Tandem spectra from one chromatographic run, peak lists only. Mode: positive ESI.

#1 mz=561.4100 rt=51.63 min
157.122 46
173.078 16
175.133 100
233.175 42
255.231 36
278.284 23
290.284 11
291.216 11
299.061 24
301.141 15
381.244 18
399.255 60
400.259 17
413.266 83

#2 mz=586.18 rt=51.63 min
227.200 13
362.187 5
418.250 28
419.253 8
474.313 100
475.316 33
476.319 5
530.376 10
531.379 4

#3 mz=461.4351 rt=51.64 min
55.055 19
57.071 21
67.055 41
69.071 43
71.086 20
81.071 86
83.086 40
89.060 24
95.086 100
97.102 45
109.102 75
111.117 19
123.117 28
135.117 22

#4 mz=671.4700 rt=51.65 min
149.023 24
157.123 12
175.133 23
227.200 100
233.175 12
236.149 19
446.345 22
460.363 21
476.332 14
532.368 26
533.369 26
548.352 30
550.379 19
551.378 14

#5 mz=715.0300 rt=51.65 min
149.023 14
157.122 19
159.138 5
175.133 43
184.073 24
227.200 100
228.204 5
233.175 22
250.252 5
262.253 81
263.256 17
280.264 7
307.264 8
694.620 5

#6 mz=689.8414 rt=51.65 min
149.023 17
157.122 18
175.133 37
184.073 9
233.175 16
237.221 18
278.284 60
280.262 9
290.284 100
291.288 9
292.299 10
547.472 62
548.475 31
549.480 11

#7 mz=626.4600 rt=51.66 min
149.023 16
157.122 11
175.133 23
227.200 100
233.175 10
285.010 10
355.070 11
439.202 26
440.205 12
495.267 22
496.269 11
532.368 15
533.369 15
550.378 9

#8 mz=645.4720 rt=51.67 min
149.023 19
157.122 40
175.133 100
184.073 36
199.169 24
227.201 24
233.175 31
255.232 15
264.268 40
278.284 85
279.288 30
283.263 29
474.314 59
530.375 19

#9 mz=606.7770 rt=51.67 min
133.086 10
157.122 18
175.133 35
233.174 14
383.140 38
419.254 13
439.203 100
440.206 25
474.313 24
475.316 79
476.320 20
495.265 47
496.269 13
531.379 26

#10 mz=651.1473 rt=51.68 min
157.122 40
171.138 13
175.133 100
184.073 23
199.169 45
200.173 22
227.201 32
233.175 43
243.088 68
255.231 13
283.263 42
284.266 40
509.456 17
532.367 20

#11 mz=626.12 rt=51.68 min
149.023 21
157.122 11
175.133 29
227.200 100
233.175 9
285.010 10
299.061 10
355.069 11
439.203 29
440.206 11
495.266 27
496.268 13
532.368 13
550.378 8

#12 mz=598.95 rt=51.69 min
133.086 10
149.023 22
157.122 40
159.138 8
175.133 100
176.136 10
227.200 33
233.174 36
255.231 38
279.195 8
299.061 9
527.365 12
536.408 10
557.440 8

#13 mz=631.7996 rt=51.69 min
133.086 14
149.023 36
157.122 39
175.133 100
176.136 9
184.073 33
199.169 79
200.173 13
227.200 76
228.204 39
233.175 45
255.231 33
283.263 96
284.266 20

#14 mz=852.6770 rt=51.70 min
227.200 44
228.204 6
255.232 100
256.235 17
283.263 41
284.266 8

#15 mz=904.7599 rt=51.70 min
71.086 14
149.023 100
150.027 8
167.034 13

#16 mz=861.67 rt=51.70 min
227.200 100
228.204 15
309.278 88
310.281 19

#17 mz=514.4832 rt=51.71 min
57.071 17
59.050 30
67.055 28
69.071 44
81.070 67
83.086 52
95.086 100
97.102 59
109.102 80
111.117 37
121.101 15
123.117 39
135.117 22
137.132 15

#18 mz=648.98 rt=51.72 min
157.122 25
175.133 46
184.073 24
199.169 80
227.200 40
233.174 22
255.231 42
264.268 12
278.284 16
283.263 100
284.266 20
474.314 14
475.317 10
509.455 17

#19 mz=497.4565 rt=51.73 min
55.055 14
57.071 14
67.055 34
69.071 41
81.070 72
83.086 45
95.086 100
97.102 54
109.102 73
111.117 25
121.101 15
123.117 31
135.117 17
149.132 12

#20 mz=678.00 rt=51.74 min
157.122 13
175.133 25
199.169 11
233.174 10
264.268 18
266.284 9
278.284 100
279.287 23
290.284 43
291.287 21
292.299 40
310.282 10
574.064 10
575.062 11

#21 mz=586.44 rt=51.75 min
227.200 5
362.188 6
418.250 32
419.253 9
474.313 100
475.316 35
476.319 6
530.376 11
531.378 5

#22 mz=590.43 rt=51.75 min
157.122 20
175.133 42
233.174 13
238.252 53
250.253 37
419.253 23
420.256 30
475.316 53
476.319 100
477.321 17
516.513 16
532.377 23
544.508 17
573.536 21

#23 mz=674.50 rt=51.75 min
149.023 15
173.132 10
175.133 14
199.169 47
227.200 50
228.204 10
278.284 63
279.288 12
290.284 100
291.287 23
292.299 14
309.278 53
310.282 13
311.294 8

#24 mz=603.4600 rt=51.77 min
418.250 16
419.254 4
474.313 100
475.316 36
476.318 5
530.375 31
531.379 13

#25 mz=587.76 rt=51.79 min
362.187 7
418.250 33
419.253 10
474.313 100
475.316 36
476.319 7
530.375 10
531.379 4

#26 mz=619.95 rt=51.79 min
133.086 16
149.023 15
157.122 53
175.133 100
184.073 75
227.200 26
233.174 38
443.034 17
526.968 15
559.026 13
560.032 18
574.062 17
575.066 13
576.060 13

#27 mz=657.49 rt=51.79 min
157.122 26
173.132 14
175.133 62
199.169 43
227.200 100
228.204 18
233.175 26
278.284 32
290.284 53
291.286 12
292.299 8
309.278 43
310.281 9
474.314 20

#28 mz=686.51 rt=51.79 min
149.023 75
157.122 38
175.133 79
184.073 25
227.201 26
233.174 28
285.009 41
290.283 81
299.061 56
355.069 39
359.028 46
474.379 28
547.472 100
684.575 28

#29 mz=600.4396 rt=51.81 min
175.133 77
176.136 10
184.074 9
227.200 12
233.175 37
255.232 25
291.217 8
418.252 9
464.314 8
474.313 100
478.327 8
527.364 7
530.376 58
586.439 9

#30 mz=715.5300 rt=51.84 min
149.023 14
157.122 16
175.133 37
184.073 30
227.200 100
228.204 12
233.175 16
262.253 6
291.217 5
307.262 8
464.313 4
508.509 7
616.527 5
695.612 7

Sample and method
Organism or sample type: Theonella swinhoei
Acquired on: Q Exactive
Preparation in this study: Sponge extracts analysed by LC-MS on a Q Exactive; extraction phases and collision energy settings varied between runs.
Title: Theonella swinhoei (white chemotype)
Repository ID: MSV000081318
